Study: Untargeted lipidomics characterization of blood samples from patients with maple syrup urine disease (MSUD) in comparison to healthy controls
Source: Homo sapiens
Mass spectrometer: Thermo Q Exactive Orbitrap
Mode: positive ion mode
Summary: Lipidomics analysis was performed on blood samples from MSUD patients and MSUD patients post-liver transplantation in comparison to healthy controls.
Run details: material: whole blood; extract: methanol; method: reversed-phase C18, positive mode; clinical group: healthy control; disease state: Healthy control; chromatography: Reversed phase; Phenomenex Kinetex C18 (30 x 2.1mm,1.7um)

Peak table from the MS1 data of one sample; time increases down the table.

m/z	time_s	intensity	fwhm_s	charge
370.369	288	3.8e4	12	-
312.363	288	3.4e4	5	-
399.309	288	3.3e4	5	-
515.009	288	3.0e4	24	-
340.394	288	2.9e4	5	-
503.335	288	2.8e4	37	-
305.158	288	2.4e4	7	-
136.941	288	1.5e4	7	-
146.166	289	2.3e5	5	-
233.150	289	1.6e5	4	-
261.131	289	1.3e5	9	-
350.016	289	9.4e4	7	-
158.166	289	6.2e4	7	-
227.224	289	4.8e4	5	-
433.005	289	3.7e4	41	-
308.092	289	3.5e4	7	-
218.944	289	1.9e4	5	-
133.134	291	4.4e4	5	-
247.167	291	2.5e4	10	-
239.176	291	1.5e4	7	-
163.133	291	1.4e4	8	-
1367.961	294	1.3e4	5	-
1339.884	294	1.2e4	4	-
